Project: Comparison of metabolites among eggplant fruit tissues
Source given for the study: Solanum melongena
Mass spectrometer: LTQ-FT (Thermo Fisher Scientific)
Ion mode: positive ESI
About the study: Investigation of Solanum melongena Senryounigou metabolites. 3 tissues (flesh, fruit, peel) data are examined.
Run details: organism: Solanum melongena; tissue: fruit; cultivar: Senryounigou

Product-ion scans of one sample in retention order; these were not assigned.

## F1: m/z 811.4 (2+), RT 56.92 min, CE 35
[665.8, 165]
[666.5, 129]
[679.8, 508]
[680.6, 548]
[723.1, 233]
[727.7, 113]
[736.4, 993]
[737.1, 1000]
[788.3, 279]
[793.6, 115]
[1065.6, 132]
[1164.6, 360]
[1165.6, 192]
[1221.7, 125]

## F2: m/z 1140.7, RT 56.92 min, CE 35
[1010.6, 40]
[1080.9, 87]
[1081.6, 1000]
[1082.6, 602]
[1083.7, 276]
[1084.8, 73]
[1121.7, 455]
[1122.6, 197]
[1123.8, 134]

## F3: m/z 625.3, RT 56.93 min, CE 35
[195.1, 54]
[363.3, 54]
[381.3, 78]
[395.3, 152]
[396.4, 58]
[411.5, 51]
[413.3, 560]
[414.3, 139]
[448.3, 41]
[593.3, 105]
[607.3, 1000]
[608.3, 351]

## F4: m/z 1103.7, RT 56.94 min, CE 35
[485.3, 139]
[486.3, 120]
[607.3, 102]
[647.4, 211]
[648.3, 90]
[665.4, 1000]
[666.3, 448]
[892.4, 138]
[893.4, 96]
[1043.5, 309]
[1044.5, 188]
[1045.6, 81]
[1083.6, 200]
[1084.7, 127]

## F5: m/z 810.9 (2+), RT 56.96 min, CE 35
[666.2, 205]
[680.1, 648]
[681.1, 115]
[722.4, 61]
[723.1, 96]
[736.6, 1000]
[737.6, 155]
[787.9, 100]
[788.6, 110]
[793.3, 61]
[1065.5, 86]
[1164.6, 192]
[1165.6, 111]
[1221.5, 109]

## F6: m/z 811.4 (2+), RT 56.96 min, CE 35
[666.2, 186]
[680.1, 565]
[681.0, 162]
[722.7, 124]
[736.7, 1000]
[737.6, 211]
[788.2, 143]
[793.6, 93]
[1065.6, 81]
[1066.6, 55]
[1164.6, 184]
[1165.6, 115]
[1221.7, 73]
[1222.7, 63]

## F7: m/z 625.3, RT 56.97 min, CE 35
[195.2, 41]
[381.2, 55]
[395.4, 146]
[411.5, 78]
[413.2, 662]
[414.3, 96]
[450.4, 46]
[593.3, 125]
[594.3, 47]
[607.3, 1000]
[608.4, 310]

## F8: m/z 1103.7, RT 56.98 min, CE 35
[339.2, 71]
[485.4, 126]
[486.4, 182]
[607.3, 117]
[647.4, 212]
[648.4, 97]
[665.3, 1000]
[666.4, 360]
[667.4, 108]
[892.6, 139]
[1043.5, 329]
[1044.5, 170]
[1083.7, 240]
[1084.7, 149]

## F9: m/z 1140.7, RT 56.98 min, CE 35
[1010.5, 51]
[1053.7, 70]
[1081.7, 1000]
[1082.7, 624]
[1083.7, 176]
[1084.7, 58]
[1121.7, 327]
[1122.7, 176]
[1123.8, 111]
[1125.0, 45]

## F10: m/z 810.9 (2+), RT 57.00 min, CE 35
[665.9, 175]
[666.6, 258]
[679.9, 810]
[680.6, 514]
[722.6, 218]
[727.8, 134]
[736.4, 1000]
[737.1, 1000]
[788.2, 293]
[793.3, 155]
[1065.5, 164]
[1164.6, 292]
[1165.6, 217]
[1221.6, 167]

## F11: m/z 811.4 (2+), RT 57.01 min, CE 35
[665.8, 107]
[666.4, 122]
[679.9, 417]
[680.5, 442]
[681.2, 128]
[722.4, 140]
[736.4, 1000]
[737.2, 789]
[788.2, 281]
[793.3, 97]
[1065.6, 102]
[1164.6, 273]
[1165.6, 166]
[1221.7, 151]

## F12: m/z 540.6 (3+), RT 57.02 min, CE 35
[491.4, 128]
[498.0, 82]
[509.7, 84]
[510.4, 43]
[525.6, 40]
[626.5, 41]
[680.2, 44]
[736.6, 1000]
[737.6, 203]

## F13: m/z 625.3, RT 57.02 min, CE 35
[195.2, 53]
[381.3, 61]
[395.4, 162]
[396.3, 42]
[411.2, 67]
[413.2, 469]
[414.4, 116]
[448.5, 41]
[593.3, 151]
[594.4, 58]
[607.3, 1000]
[608.4, 367]

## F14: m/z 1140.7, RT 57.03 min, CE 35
[1010.7, 41]
[1081.0, 43]
[1081.7, 1000]
[1082.7, 479]
[1083.7, 198]
[1121.6, 375]
[1122.7, 248]
[1123.7, 75]
